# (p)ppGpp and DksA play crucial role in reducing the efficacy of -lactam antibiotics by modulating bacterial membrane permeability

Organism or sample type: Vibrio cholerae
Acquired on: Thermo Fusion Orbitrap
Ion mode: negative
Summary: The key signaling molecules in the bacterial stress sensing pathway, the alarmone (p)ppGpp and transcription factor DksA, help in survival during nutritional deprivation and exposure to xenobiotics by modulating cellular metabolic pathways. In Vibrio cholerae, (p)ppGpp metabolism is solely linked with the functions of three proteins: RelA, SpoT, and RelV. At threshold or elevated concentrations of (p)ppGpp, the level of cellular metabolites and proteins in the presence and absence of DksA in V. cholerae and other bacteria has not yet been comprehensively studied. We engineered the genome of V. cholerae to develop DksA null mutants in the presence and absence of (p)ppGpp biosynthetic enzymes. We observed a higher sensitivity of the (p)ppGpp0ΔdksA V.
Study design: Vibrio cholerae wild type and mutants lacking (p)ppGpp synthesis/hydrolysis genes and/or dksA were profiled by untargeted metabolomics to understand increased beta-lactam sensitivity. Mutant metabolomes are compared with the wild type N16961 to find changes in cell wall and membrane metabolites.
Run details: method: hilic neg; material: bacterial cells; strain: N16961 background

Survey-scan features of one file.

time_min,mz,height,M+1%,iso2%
3.39,434.996,2.0e4,-,-
3.39,348.998,9.8e3,-,-
3.39,498.900,9.7e3,-,-
3.39,345.001,9.6e3,-,-
3.39,953.078,8.9e3,-,-
3.39,380.977,8.4e3,-,-
3.39,222.063,7.5e3,-,-
3.39,755.049,5.8e3,-,-
3.39,524.942,5.5e3,-,-
3.39,352.032,5.4e3,-,-
3.42,377.136,5.3e4,19,-
3.42,378.980,4.3e4,-,-
3.42,357.215,2.0e4,-,-
3.42,758.949,1.9e4,-,-
3.42,103.040,1.4e4,-,-
3.42,268.235,1.3e4,-,-
3.42,433.038,1.1e4,-,-
3.42,267.026,1.0e4,-,-
3.42,710.039,8.1e3,-,-
3.42,532.973,7.8e3,-,-
3.42,935.127,7.5e3,-,-
3.42,512.916,7.5e3,-,-
3.42,345.109,7.1e3,-,-
3.42,345.178,6.5e3,-,-
3.42,500.898,6.3e3,-,-
3.42,987.077,5.6e3,-,-
3.45,340.072,2.8e4,-,-
3.45,879.168,2.0e4,34,-
3.45,706.999,1.1e4,-,-
3.45,366.999,5.1e3,-,-
3.48,367.049,2.1e4,-,-
3.48,359.125,1.2e4,-,-
3.48,722.991,1.1e4,-,-
3.48,306.045,9.8e3,-,-
3.48,796.906,9.5e3,-,-
3.48,397.080,7.5e3,-,-
3.48,723.976,6.2e3,-,-
3.48,361.009,6.1e3,-,-
3.48,594.116,5.8e3,-,-
3.48,160.844,5.1e3,-,-
3.48,421.077,5.0e3,-,-
3.51,647.061,4.5e4,24,-
3.51,152.996,3.6e4,-,-
3.51,267.020,3.2e4,-,-
3.51,173.082,2.5e4,-,-
3.51,267.127,2.5e4,-,-
3.51,657.072,2.4e4,-,-
3.51,368.025,2.3e4,-,-
3.51,648.046,1.8e4,-,-
3.51,463.028,1.8e4,-,-
3.51,951.100,1.7e4,48,-
3.51,687.014,1.3e4,-,-
3.51,633.066,1.1e4,-,-
3.51,917.122,1.1e4,-,-
3.51,632.072,7.6e3,-,-
3.51,745.020,7.4e3,-,-
3.51,267.331,7.1e3,-,-
3.51,447.054,6.6e3,-,-
3.51,861.194,6.5e3,-,-
3.51,266.817,6.0e3,-,-
3.51,747.018,5.6e3,-,-
3.51,955.077,5.4e3,-,-
3.51,913.145,5.0e3,-,-
3.51,169.087,5.0e3,-,-
3.54,683.020,5.8e4,26,78
3.54,325.032,5.5e4,13,33
3.54,610.091,2.4e4,-,-
3.54,878.171,2.1e4,-,-
3.54,353.033,1.6e4,-,-
3.54,612.088,1.1e4,-,-
3.54,408.994,8.2e3,-,-
3.54,636.106,8.0e3,-,-
3.54,169.877,6.9e3,-,-
3.54,352.051,5.9e3,-,-
3.57,246.099,7.1e3,-,-
3.57,423.009,6.8e3,-,-
3.60,803.236,4.4e4,34,-
3.60,841.191,3.1e4,51,-
3.60,187.061,2.6e4,-,-
3.60,265.915,1.6e4,-,-
3.60,268.240,1.6e4,-,-
3.60,839.212,1.6e4,41,-
3.60,267.130,1.5e4,-,-
3.60,188.093,1.4e4,-,-
3.60,265.920,1.3e4,-,-
3.60,598.150,1.2e4,-,-
3.60,534.170,9.0e3,-,-
3.60,385.009,6.8e3,-,-
3.60,429.912,5.8e3,-,-
3.60,863.173,5.6e3,-,-
3.60,825.217,5.6e3,-,-
3.60,762.115,5.0e3,-,-
3.63,877.168,5.6e4,-,-
3.63,349.077,4.8e4,-,-
3.63,611.084,4.0e4,-,-
3.63,649.040,3.5e4,-,-
3.63,557.136,3.3e4,30,-
3.63,352.038,2.8e4,-,-
3.63,344.007,1.7e4,-,-
3.63,649.058,7.5e3,-,-
